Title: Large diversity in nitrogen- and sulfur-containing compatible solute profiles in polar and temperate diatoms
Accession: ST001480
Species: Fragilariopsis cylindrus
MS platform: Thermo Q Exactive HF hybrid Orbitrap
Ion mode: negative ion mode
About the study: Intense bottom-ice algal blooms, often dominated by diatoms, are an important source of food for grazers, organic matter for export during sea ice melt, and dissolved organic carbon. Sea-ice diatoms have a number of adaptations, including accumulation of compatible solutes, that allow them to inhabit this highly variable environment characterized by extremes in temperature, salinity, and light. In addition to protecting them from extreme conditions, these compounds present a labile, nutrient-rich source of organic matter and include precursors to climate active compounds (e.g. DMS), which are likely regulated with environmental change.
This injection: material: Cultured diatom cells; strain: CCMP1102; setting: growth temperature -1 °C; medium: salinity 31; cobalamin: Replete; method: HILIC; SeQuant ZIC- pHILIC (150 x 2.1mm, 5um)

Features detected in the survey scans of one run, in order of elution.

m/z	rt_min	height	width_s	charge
124.990	11.28	7.7e4	5	-
103.003	11.29	1.1e5	18	-
96.008	11.29	1.0e5	5	-
130.040	11.31	3.1e5	4	-
152.001	11.31	1.4e5	11	-
235.954	11.31	1.2e5	8	-
61.001	11.34	7.3e5	4	-
61.115	11.34	5.6e5	7	-
61.017	11.37	6.8e5	5	-
80.964	11.37	6.8e5	11	-
60.967	11.37	6.3e5	8	-
320.011	11.37	2.0e5	7	-
171.499	11.38	2.9e5	10	-
283.637	11.38	8.7e4	5	-
214.080	11.40	2.2e5	15	-
342.998	11.40	1.7e5	14	-
91.021	11.40	1.1e5	13	-
60.869	11.41	6.6e5	21	-
61.115	11.41	6.5e5	22	-
227.439	11.41	2.6e5	19	-
339.904	11.41	1.8e5	22	-
144.056	11.41	1.5e5	9	-
101.060	11.41	1.2e5	12	-
352.045	11.43	1.8e5	19	-
115.075	11.43	1.3e5	43	-
347.059	11.44	2.7e5	20	-
60.957	11.46	3.5e5	42	-
486.091	11.47	3.8e5	11	-
61.005	11.47	3.5e5	17	-
217.083	11.49	1.5e5	10	-
115.039	11.49	1.2e5	17	-
61.036	11.50	3.1e5	28	-
320.054	11.50	2.2e5	13	-
186.025	11.52	6.8e5	19	-
60.967	11.52	6.5e5	12	-
85.028	11.52	2.9e5	12	-
202.003	11.52	2.7e5	14	-
316.085	11.52	1.7e5	14	-
100.039	11.52	1.6e5	21	-
487.346	11.52	1.3e5	11	-
60.947	11.53	3.7e5	33	-
487.364	11.53	1.6e5	14	-
245.971	11.53	1.6e5	14	-
403.149	11.55	3.7e5	11	-
147.042	11.55	3.6e5	15	-
331.046	11.55	2.6e5	15	-
316.070	11.55	1.8e5	13	-
171.011	11.55	1.7e5	6	-
89.023	11.55	9.4e4	11	-
343.995	11.56	6.5e5	14	-
395.032	11.56	2.4e5	10	-
318.096	11.58	6.2e5	11	-
164.011	11.58	4.7e5	14	-
256.096	11.58	2.5e5	12	-
197.022	11.58	2.2e5	12	-
60.973	11.58	2.1e5	17	-
61.010	11.58	1.9e5	20	-
188.023	11.58	1.4e5	8	-
146.012	11.58	1.3e5	6	-
61.027	11.59	2.8e5	21	-
293.099	11.59	2.4e5	14	-
163.024	11.59	1.2e5	5	-
68.013	11.61	6.8e5	7	-
82.029	11.61	6.8e5	4	-
82.040	11.61	6.5e5	4	-
163.062	11.61	5.8e5	12	-
488.163	11.61	5.7e5	13	-
136.051	11.61	5.6e5	4	-
81.045	11.61	5.2e5	4	-
61.017	11.61	5.1e5	6	-
110.035	11.61	4.3e5	7	-
107.024	11.61	3.7e5	12	-
60.979	11.61	3.5e5	9	-
61.004	11.61	3.3e5	17	-
74.024	11.61	3.0e5	51	-
337.063	11.61	2.2e5	24	-
112.998	11.61	1.5e5	10	-
329.031	11.62	6.4e5	14	-
313.053	11.62	2.8e5	9	-
337.051	11.62	2.4e5	22	-
182.012	11.62	2.3e5	11	-
84.008	11.62	1.6e5	25	-
163.039	11.64	1.6e5	11	-
195.051	11.65	1.2e5	6	-
662.103	11.67	3.6e5	13	-
165.040	11.67	1.2e5	13	-
60.957	11.68	2.8e5	7	-
171.011	11.68	1.6e5	7	-
115.075	11.68	1.4e5	30	-
101.060	11.68	1.4e5	12	-
105.045	11.70	7.3e5	5	-
130.040	11.70	7.1e5	9	-
171.067	11.70	5.2e5	13	-
134.035	11.70	4.7e5	12	-
150.066	11.70	4.4e5	23	-
175.062	11.70	4.3e5	6	-
186.078	11.70	3.6e5	22	-
123.055	11.70	3.6e5	10	-
162.066	11.70	3.2e5	7	-
124.051	11.70	2.5e5	18	-
301.053	11.71	3.1e5	7	-
540.054	11.71	1.6e5	8	-
500.203	11.73	5.8e5	12	-
214.048	11.73	5.6e5	10	-
301.065	11.73	4.4e5	10	-
194.905	11.73	1.4e5	15	-
87.044	11.73	1.2e5	8	-
191.056	11.73	9.8e4	16	-
172.010	11.74	3.0e5	25	-
287.037	11.76	2.3e5	14	-
114.019	11.78	3.2e5	21	-
148.952	11.78	9.4e4	6	-
287.050	11.79	6.5e5	12	-
115.003	11.79	4.9e5	13	-
485.184	11.79	3.3e5	10	-
71.013	11.79	1.9e5	35	-
545.177	11.79	1.8e5	13	-
352.146	11.81	6.4e5	10	-
154.011	11.81	4.7e5	20	-
474.147	11.81	4.6e5	18	1
61.027	11.81	3.3e5	21	-
173.092	11.81	3.1e5	13	-
210.059	11.81	2.6e5	93	-
416.145	11.81	2.4e5	14	-
163.024	11.81	2.0e5	7	-
355.154	11.81	1.4e5	10	-
116.933	11.81	1.1e5	9	-
339.904	11.82	1.8e5	72	-
203.067	11.82	1.2e5	8	-
89.043	11.82	1.2e5	12	-
115.039	11.84	1.4e5	12	-
88.003	11.85	1.3e5	9	-
60.869	11.87	5.5e5	22	-
499.171	11.87	3.5e5	9	-
216.135	11.87	3.3e5	14	-
60.979	11.87	3.0e5	9	-
170.009	11.87	1.3e5	7	-
195.051	11.87	9.3e4	8	-
167.996	11.88	2.5e5	9	-
61.007	11.88	2.4e5	33	-
77.053	11.90	5.8e5	9	-
89.023	11.91	9.6e4	7	-
68.013	11.93	5.6e5	11	-
121.051	11.93	4.9e5	11	-
130.040	11.93	4.3e5	5	-
181.014	11.93	3.1e5	10	-
86.024	11.93	2.7e5	12	-
173.083	11.93	1.6e5	15	-
131.035	11.94	5.9e5	5	-
61.017	11.94	5.3e5	8	-
157.051	11.94	4.9e5	5	-
118.040	11.94	4.7e5	5	-
73.028	11.94	3.7e5	13	-
90.009	11.94	3.7e5	7	-
66.009	11.94	3.1e5	9	-
125.035	11.94	2.5e5	33	-
96.008	11.94	1.8e5	94	-
190.073	11.94	1.2e5	11	-
143.107	11.94	1.1e5	24	-
120.019	11.94	1.0e5	8	-
295.150	11.96	4.3e5	16	-
227.436	11.96	2.2e5	34	-
162.040	11.96	1.7e5	16	-
308.162	11.96	1.4e5	9	-
87.044	11.96	1.2e5	6	-
72.992	11.97	1.1e5	16	-
276.989	11.99	4.3e5	9	-
61.008	11.99	1.8e5	7	-
111.019	11.99	1.7e5	31	-
113.023	11.99	1.7e5	31	-
195.029	11.99	1.2e5	9	-
91.021	11.99	1.2e5	9	-
404.105	11.99	1.2e5	8	-
99.008	12.00	1.8e5	27	-
187.987	12.00	1.0e5	8	-
165.040	12.00	1.0e5	10	-
60.947	12.02	3.1e5	15	-
253.050	12.02	2.4e5	12	-
60.979	12.02	2.4e5	17	-
239.034	12.04	1.3e5	9	-
131.035	12.05	7.2e5	5	-
130.040	12.05	6.3e5	5	-
118.040	12.05	6.3e5	5	-
133.051	12.05	4.6e5	5	-
144.056	12.05	3.0e5	5	-
133.040	12.05	1.6e5	9	-
287.173	12.05	1.1e5	8	-
61.027	12.07	3.2e5	12	-
148.051	12.08	7.3e5	6	-
105.045	12.08	7.0e5	7	-
82.040	12.08	6.8e5	4	-
122.035	12.08	6.5e5	5	-
82.029	12.08	6.0e5	18	-
134.035	12.08	5.9e5	6	-
171.067	12.08	5.8e5	6	-
172.957	12.08	5.6e5	29	-
81.045	12.08	5.5e5	4	-
123.055	12.08	4.9e5	5	-
95.024	12.08	4.9e5	4	-
107.024	12.08	4.8e5	7	-
